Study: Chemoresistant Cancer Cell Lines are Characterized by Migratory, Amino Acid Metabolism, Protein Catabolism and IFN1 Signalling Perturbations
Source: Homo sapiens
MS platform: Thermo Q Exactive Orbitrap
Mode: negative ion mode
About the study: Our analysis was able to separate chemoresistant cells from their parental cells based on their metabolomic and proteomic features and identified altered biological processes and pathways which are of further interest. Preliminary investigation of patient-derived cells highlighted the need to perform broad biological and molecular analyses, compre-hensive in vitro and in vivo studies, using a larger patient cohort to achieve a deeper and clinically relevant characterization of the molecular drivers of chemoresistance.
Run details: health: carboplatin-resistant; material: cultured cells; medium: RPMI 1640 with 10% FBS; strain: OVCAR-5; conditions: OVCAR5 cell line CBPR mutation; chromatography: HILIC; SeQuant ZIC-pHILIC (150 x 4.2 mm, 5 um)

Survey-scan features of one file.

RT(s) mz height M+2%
187 363.733 7.8e5 -
187 652.492 7.7e5 -
187 483.628 4.5e5 -
187 720.489 3.4e5 -
188 205.867 1.0e6 -
188 376.729 8.3e5 -
188 138.860 7.7e5 -
188 396.217 6.7e5 -
188 463.664 5.9e5 -
188 387.184 5.6e5 -
188 309.279 5.6e5 -
188 399.310 4.4e5 -
188 481.629 3.7e5 -
189 394.695 7.6e5 -
190 535.281 1.4e6 -
190 374.731 1.4e6 -
190 367.040 7.1e5 -
190 764.512 6.8e5 -
190 373.168 6.5e5 -
190 372.733 5.6e5 -
191 312.298 1.3e6 -
191 398.326 9.6e5 -
191 297.280 7.4e5 -
192 283.315 1.8e6 -
192 305.763 1.8e6 -
192 265.194 1.7e6 -
193 488.967 2.3e6 -
193 359.306 1.1e6 -
193 95.950 6.9e5 -
194 403.304 1.5e6 -
195 437.232 1.7e6 -
195 491.315 1.1e6 -
195 669.475 1.1e6 -
195 96.957 9.8e5 -
195 426.937 8.1e5 -
196 614.542 1.7e6 -
196 95.952 1.5e6 -
196 183.011 7.0e5 -
196 92.067 6.0e5 -
196 283.306 2.6e6 -
196 283.212 2.0e6 -
196 532.993 1.1e6 -
196 267.232 9.5e5 -
197 298.156 1.8e6 -
197 248.581 1.7e6 -
197 943.649 1.2e6 -
197 642.574 1.0e6 -
197 439.230 9.5e5 -
197 331.275 8.7e5 -
198 818.553 2.2e6 -
198 595.424 1.6e6 -
198 309.173 1.3e6 -
198 444.061 1.0e6 -
198 348.283 1.0e6 -
198 472.092 7.3e5 -
199 297.243 2.6e6 -
199 393.275 8.8e5 -
199 371.278 8.7e5 -
199 112.985 6.5e5 -
200 253.217 2.6e6 -
200 418.317 2.3e6 -
200 95.952 1.3e6 -
200 442.063 9.2e5 -
200 227.213 8.8e5 -
201 359.222 8.7e5 -
202 315.290 1.3e6 -
202 793.541 1.1e6 -
202 409.201 1.0e6 -
202 301.238 8.8e5 -
202 335.223 8.3e5 -
203 255.196 2.2e6 -
203 299.258 1.6e6 -
204 659.545 2.0e6 -
204 716.611 1.4e6 -
204 437.245 1.2e6 -
204 269.212 1.1e6 -
204 298.246 5.9e5 -
204 239.201 5.7e5 -
205 213.186 2.0e6 -
206 792.537 2.1e6 -
206 225.185 1.3e6 -
206 221.154 9.9e5 -
206 239.128 9.0e5 -
206 236.105 8.2e5 -
206 96.969 5.4e5 -
206 277.180 2.5e6 -
206 846.584 2.4e6 -
206 255.181 2.2e6 -
206 283.204 1.4e6 -
206 565.559 9.5e5 -
206 391.288 8.2e5 -
206 719.485 8.1e5 -
206 341.305 7.5e5 -
207 255.276 2.3e6 -
207 271.227 1.5e6 -
207 244.137 1.3e6 -
207 371.298 1.1e6 -
207 764.507 8.0e5 -
207 574.124 8.0e5 -
207 299.201 7.6e5 -
207 377.233 5.8e5 -
208 255.284 2.3e6 -
208 255.189 2.0e6 -
208 420.296 2.0e6 -
208 483.194 1.5e6 -
208 357.282 1.2e6 -
208 660.549 1.2e6 -
208 375.272 9.2e5 -
208 315.253 6.4e5 -
209 205.159 2.3e6 -
209 301.217 8.1e5 -
209 197.155 7.0e5 -
210 485.191 1.2e6 -
210 241.072 1.0e6 -
210 203.844 8.2e5 -
210 236.095 7.9e5 -
210 351.217 6.4e5 -
210 183.169 6.2e5 -
211 388.304 7.3e5 -
213 723.595 2.1e6 -
213 513.415 2.1e6 -
213 450.219 1.4e6 -
213 541.446 1.3e6 -
213 238.108 8.9e5 -
213 522.282 6.8e5 -
213 96.960 6.6e5 -
213 372.733 6.5e5 -
214 819.557 1.2e6 -
214 677.495 1.1e6 -
214 367.064 8.2e5 -
214 261.049 5.8e5 -
214 376.314 5.6e5 -
214 272.072 5.2e5 -
215 183.161 9.4e5 -
215 283.306 1.1e6 -
215 392.697 9.1e5 -
215 269.139 8.1e5 -
215 597.304 7.9e5 -
215 392.265 6.8e5 -
215 371.218 6.2e5 -
215 499.292 4.7e5 -
216 301.767 1.7e6 -
216 668.535 8.1e5 -
216 359.306 7.5e5 -
216 221.811 5.0e5 -
217 365.731 1.4e6 -
217 318.723 1.2e6 -
217 203.868 8.6e5 -
217 99.081 8.1e5 -
217 379.248 4.9e5 -
218 820.567 2.1e6 -
218 353.233 1.0e6 -
218 716.610 8.0e5 -
218 116.934 7.9e5 -
218 741.497 4.7e5 -
218 132.864 2.3e5 -
219 181.123 1.6e6 -
219 455.198 7.2e5 -
219 169.123 6.6e5 -
219 722.599 5.6e5 -
220 667.531 1.9e6 -
220 582.340 1.0e6 -
220 407.656 1.0e6 -
220 253.144 9.0e5 -
220 329.190 7.9e5 -
220 240.913 7.6e5 -
220 713.573 6.7e5 -
220 666.536 6.1e5 -
220 685.541 5.6e5 -
220 427.167 5.2e5 -
220 749.496 4.1e5 -
220 204.838 4.1e5 -
221 498.289 1.4e6 -
221 724.597 1.1e6 -
221 437.234 8.8e5 -
222 255.180 7.7e5 -
222 242.910 4.6e5 -
222 170.996 3.7e5 -
223 740.495 1.4e6 -
223 694.566 8.7e5 -
223 433.140 4.2e5 -
223 822.575 3.5e5 -
224 159.886 1.3e6 -
224 764.507 5.6e5 -
224 221.181 4.0e5 -
224 257.303 3.5e5 -
225 157.130 5.0e5 -
225 429.165 4.3e5 -
225 436.277 3.7e5 -
225 255.255 1.3e6 -
225 847.588 1.3e6 -
225 200.141 7.9e5 -
225 139.007 4.6e5 -
225 280.795 4.0e5 -
225 761.545 3.7e5 -
225 249.031 3.7e5 -
226 500.278 5.4e5 -
226 155.107 5.1e5 -
226 205.822 4.8e5 -
227 283.289 8.8e5 -
227 584.354 7.1e5 -
227 567.556 6.3e5 -
227 96.970 6.1e5 -
227 583.344 4.9e5 -
227 299.796 4.8e5 -
227 212.861 3.3e5 -
228 283.212 6.5e5 -
228 678.498 5.3e5 -
228 178.866 3.8e5 -
229 171.102 3.3e5 -
229 242.221 2.7e5 -
230 692.402 8.1e5 -
230 218.828 5.1e5 -
230 496.588 4.0e5 -
230 455.244 3.9e5 -
230 202.090 3.9e5 -
230 221.154 3.7e5 -
230 369.227 3.4e5 -
231 663.367 9.9e5 -
231 161.884 8.7e5 -
231 415.021 8.2e5 -
231 519.921 6.4e5 -
231 295.767 5.8e5 -
231 523.918 3.8e5 -
231 123.906 3.7e5 -
232 521.919 8.7e5 -
232 434.984 8.0e5 -
232 307.761 6.3e5 -
232 229.791 3.9e5 -
232 436.281 3.6e5 -
232 392.723 3.5e5 -
232 579.527 3.3e5 -
233 209.827 2.4e6 -
233 691.398 1.8e6 -
233 413.023 1.5e6 -
233 389.690 8.9e5 -
233 236.759 6.3e5 -
233 667.189 4.8e5 -
233 390.726 4.2e5 -
233 204.837 4.0e5 -
233 581.527 3.8e5 -
233 656.488 3.8e5 -
233 117.034 3.3e5 -
233 610.853 3.0e5 -
234 232.763 2.1e6 -
234 729.110 8.7e5 68
234 336.090 7.2e5 -
234 557.328 4.3e5 -
234 719.486 3.5e5 -
234 439.230 3.1e5 -
234 230.766 1.3e6 -
234 785.426 4.9e5 -
235 234.761 1.6e6 -
235 452.331 9.9e5 -
235 301.794 6.5e5 -
235 185.154 4.4e5 -
235 157.050 2.8e5 -
236 567.556 6.9e5 -
236 763.559 6.4e5 -
236 214.797 5.3e5 -
236 183.130 4.0e5 -
236 171.066 3.2e5 -
236 212.800 3.1e5 -
236 668.534 3.0e5 -
237 476.626 2.6e6 -
237 189.864 1.9e6 -
237 561.562 1.7e6 -
237 478.624 1.1e6 -
237 652.492 6.8e5 -
237 654.491 6.2e5 -
237 761.544 4.0e5 -
237 309.172 3.4e5 -
238 563.560 2.0e6 -
238 565.558 1.2e6 -
238 216.795 4.2e5 -
238 185.105 3.8e5 -
238 105.939 2.7e5 -
239 293.769 4.8e5 -
239 176.868 3.3e5 -
240 94.980 8.8e5 -
240 559.564 7.0e5 -
244 399.665 2.4e6 -
244 490.595 1.4e6 -
245 540.415 1.5e6 -
246 448.306 1.6e6 -
247 89.024 1.3e6 -
248 411.292 2.2e6 -
248 92.067 1.3e6 -
249 565.845 2.2e6 -
250 184.142 2.4e6 -
250 155.143 1.5e6 -
251 429.303 2.4e6 -
251 399.665 2.4e6 -
253 354.002 2.4e6 -
253 201.219 1.6e6 -
253 386.297 1.1e6 -
253 336.326 1.0e6 -
254 129.092 2.6e6 -
255 187.007 2.0e6 -
255 792.538 1.6e6 -
255 190.050 1.3e6 -
255 490.595 1.1e6 -
256 556.325 1.4e6 -
256 677.495 9.9e5 -
256 717.482 8.1e5 -
256 763.557 6.9e5 -
258 373.258 1.7e6 -
258 161.884 1.2e6 -
258 199.718 1.0e6 -
258 367.729 9.3e5 -
258 584.356 4.3e5 -
259 220.179 1.2e6 -
260 188.075 2.4e6 -
260 820.568 1.9e6 -
260 293.176 1.5e6 -
260 413.024 6.6e5 -
261 232.763 2.6e6 -
261 257.205 8.7e5 -
262 515.327 2.0e6 -
262 234.761 1.8e6 -
262 96.969 7.9e5 -
262 542.345 7.6e5 -
262 418.317 5.8e5 -
263 563.560 2.3e6 -
263 565.558 1.4e6 -
263 214.797 1.1e6 -
263 478.624 1.1e6 -
263 248.079 7.3e5 -
263 141.920 5.1e5 -
263 144.975 3.7e5 -
263 156.066 2.4e6 -
263 107.934 2.1e6 -
263 793.542 6.5e5 -
263 169.098 6.2e5 -
263 299.796 5.6e5 -
263 193.052 5.4e5 -
263 228.160 4.2e5 -
264 430.988 9.7e5 -
264 188.092 5.7e5 -
265 231.123 8.8e5 -
265 567.556 7.3e5 -
265 819.558 6.7e5 -
265 654.491 6.5e5 -
265 390.725 5.6e5 -
265 218.828 5.0e5 -
266 201.079 5.2e5 -
266 375.311 4.8e5 -
266 301.045 4.8e5 -
267 118.897 1.4e6 -
267 287.797 1.1e6 -
267 236.759 8.5e5 -
268 230.766 1.7e6 -
268 374.732 1.0e6 -
268 379.014 6.4e5 -
268 372.733 5.2e5 -
268 381.203 5.0e5 -
268 210.863 5.0e5 -
268 216.795 4.9e5 -
268 404.309 4.6e5 -
268 155.143 3.1e5 -
270 159.886 1.4e6 -
270 201.191 1.3e6 -
271 363.733 8.1e5 -
272 212.800 5.9e5 -
272 567.556 5.2e5 -
272 228.204 4.1e5 -
273 176.868 4.6e5 -
273 313.733 3.6e5 -
273 456.663 3.5e5 -
273 561.561 1.8e6 -
273 492.594 1.2e6 -
273 464.301 9.1e5 -
273 212.861 4.2e5 -
273 190.050 4.2e5 -
273 221.789 3.8e5 -
274 739.495 1.2e6 -
274 178.087 7.3e5 -
274 317.884 5.0e5 -
274 639.341 3.6e5 -
274 183.102 3.5e5 -
274 585.202 3.3e5 -
274 311.296 3.2e5 -
275 372.781 2.1e6 -
275 281.850 1.9e6 -
275 174.059 1.6e6 -
275 283.848 1.5e6 -
275 370.782 1.5e6 -
275 201.118 1.4e6 -
275 374.779 1.0e6 -
275 189.113 9.9e5 -
275 461.713 6.3e5 -
275 336.101 4.9e5 -
275 285.847 4.9e5 -
275 463.711 4.8e5 -
275 205.159 3.9e5 -
275 154.087 3.8e5 -
275 229.134 3.6e5 -
275 292.784 3.6e5 -
275 488.597 3.5e5 -
276 513.153 2.3e6 -
